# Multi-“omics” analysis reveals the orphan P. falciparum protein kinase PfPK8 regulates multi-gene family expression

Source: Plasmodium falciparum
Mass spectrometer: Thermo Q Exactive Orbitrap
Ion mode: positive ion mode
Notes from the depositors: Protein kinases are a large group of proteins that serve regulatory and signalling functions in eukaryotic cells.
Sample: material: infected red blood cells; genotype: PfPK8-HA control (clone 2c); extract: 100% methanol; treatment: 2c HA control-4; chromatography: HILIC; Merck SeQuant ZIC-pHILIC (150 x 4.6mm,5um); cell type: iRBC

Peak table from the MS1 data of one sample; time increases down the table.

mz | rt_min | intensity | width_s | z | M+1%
348.757 | 8.69 | 2.0e5 | 16 | - | -
357.238 | 8.69 | 1.3e5 | 18 | - | -
389.255 | 8.69 | 1.3e5 | 8 | - | -
377.145 | 8.71 | 2.8e5 | 13 | - | -
261.144 | 8.71 | 1.8e5 | 32 | - | -
100.112 | 8.71 | 1.7e5 | 20 | - | -
290.160 | 8.71 | 1.7e5 | 54 | - | -
134.081 | 8.71 | 1.4e5 | 7 | - | -
419.315 | 8.71 | 1.3e5 | 17 | - | -
104.071 | 8.73 | 4.5e5 | 80 | - | -
212.112 | 8.73 | 2.5e5 | 22 | - | -
349.265 | 8.73 | 1.5e5 | 11 | - | -
162.076 | 8.73 | 1.5e5 | 4 | - | -
129.074 | 8.73 | 1.3e5 | 12 | - | -
625.284 | 8.73 | 1.3e5 | 5 | - | -
249.108 | 8.73 | 1.2e5 | 9 | - | -
155.107 | 8.73 | 1.2e5 | 44 | - | -
127.075 | 8.73 | 1.2e5 | 7 | - | -
221.175 | 8.73 | 1.1e5 | 12 | - | -
272.197 | 8.73 | 1.1e5 | 14 | - | -
247.144 | 8.74 | 4.0e5 | 12 | - | -
248.149 | 8.74 | 2.7e5 | 69 | - | -
113.060 | 8.74 | 1.4e5 | 16 | - | -
385.190 | 8.74 | 1.4e5 | 20 | - | -
199.217 | 8.74 | 1.2e5 | 29 | - | -
344.201 | 8.74 | 1.1e5 | 9 | - | -
339.753 | 8.74 | 1.1e5 | 24 | - | -
521.169 | 8.77 | 1.8e5 | 5 | - | -
272.161 | 8.77 | 1.5e5 | 11 | - | -
158.154 | 8.77 | 1.5e5 | 21 | - | -
299.044 | 8.77 | 1.4e5 | 14 | - | -
342.260 | 8.77 | 1.4e5 | 9 | - | -
119.089 | 8.77 | 1.3e5 | 11 | - | -
213.112 | 8.77 | 1.2e5 | 7 | - | -
100.076 | 8.79 | 7.1e5 | 14 | - | -
132.065 | 8.79 | 5.8e5 | 20 | - | -
440.250 | 8.79 | 5.7e5 | 90 | 1 | 28
144.138 | 8.79 | 4.5e5 | 83 | - | -
130.966 | 8.79 | 4.0e5 | 10 | - | -
223.096 | 8.79 | 3.5e5 | 78 | - | -
387.188 | 8.79 | 3.4e5 | 27 | 1 | 19
172.170 | 8.79 | 2.6e5 | 61 | - | -
114.055 | 8.79 | 2.4e5 | 32 | - | -
235.172 | 8.79 | 2.2e5 | 15 | - | -
278.065 | 8.79 | 2.1e5 | 28 | - | -
133.072 | 8.79 | 1.9e5 | 15 | - | -
206.139 | 8.79 | 1.8e5 | 9 | - | -
244.263 | 8.79 | 1.7e5 | 22 | - | -
129.102 | 8.79 | 1.7e5 | 6 | - | -
189.112 | 8.79 | 1.4e5 | 8 | - | -
269.194 | 8.79 | 1.1e5 | 9 | - | -
246.145 | 8.80 | 2.0e5 | 8 | - | -
99.091 | 8.80 | 1.8e5 | 9 | - | -
452.360 | 8.80 | 1.8e5 | 23 | - | -
262.165 | 8.80 | 1.7e5 | 12 | - | -
183.101 | 8.80 | 1.5e5 | 6 | - | -
307.213 | 8.80 | 1.4e5 | 9 | - | -
212.073 | 8.80 | 1.3e5 | 14 | - | -
384.187 | 8.82 | 6.9e5 | 91 | - | -
262.091 | 8.82 | 3.6e5 | 33 | - | -
343.306 | 8.82 | 2.4e5 | 9 | - | -
192.138 | 8.82 | 2.2e5 | 68 | - | -
313.249 | 8.82 | 1.9e5 | 21 | - | -
362.217 | 8.82 | 1.9e5 | 16 | - | -
984.666 | 8.82 | 1.4e5 | 8 | - | -
132.965 | 8.82 | 1.4e5 | 19 | - | -
163.075 | 8.82 | 1.3e5 | 21 | - | -
112.039 | 8.82 | 1.1e5 | 7 | - | -
678.346 | 8.82 | 1.1e5 | 6 | - | -
190.107 | 8.84 | 3.0e5 | 69 | - | -
378.212 | 8.84 | 2.4e5 | 61 | - | -
276.195 | 8.84 | 2.1e5 | 9 | - | -
187.144 | 8.84 | 1.2e5 | 17 | - | -
763.372 | 8.84 | 1.2e5 | 11 | - | -
232.154 | 8.85 | 2.6e5 | 80 | - | -
298.347 | 8.85 | 1.6e5 | 41 | - | -
260.169 | 8.85 | 1.5e5 | 14 | - | -
484.244 | 8.85 | 1.1e5 | 8 | - | -
334.259 | 8.87 | 1.3e5 | 41 | - | -
150.112 | 8.87 | 1.3e5 | 28 | - | -
279.059 | 8.88 | 2.5e5 | 31 | - | -
759.267 | 8.88 | 1.5e5 | 7 | - | -
100.076 | 8.91 | 6.3e5 | 7 | - | -
340.204 | 8.91 | 2.5e5 | 7 | - | -
263.084 | 8.91 | 1.8e5 | 38 | - | -
213.177 | 8.91 | 1.2e5 | 7 | - | -
239.126 | 8.93 | 1.0e6 | 13 | - | -
344.165 | 8.93 | 2.4e5 | 18 | - | -
88.075 | 8.93 | 2.0e5 | 10 | - | -
327.206 | 8.95 | 2.9e5 | 23 | - | -
239.207 | 8.96 | 2.2e5 | 7 | - | -
224.128 | 8.96 | 1.8e5 | 11 | - | -
104.107 | 8.96 | 1.2e5 | 13 | - | -
343.160 | 8.98 | 1.1e6 | 25 | - | -
501.184 | 8.98 | 3.8e5 | 24 | - | -
177.127 | 8.99 | 5.7e5 | 98 | - | -
517.159 | 8.99 | 2.4e5 | 14 | - | -
978.383 | 8.99 | 1.6e5 | 10 | - | -
239.197 | 9.01 | 2.1e5 | 8 | - | -
581.257 | 9.03 | 1.9e5 | 6 | - | -
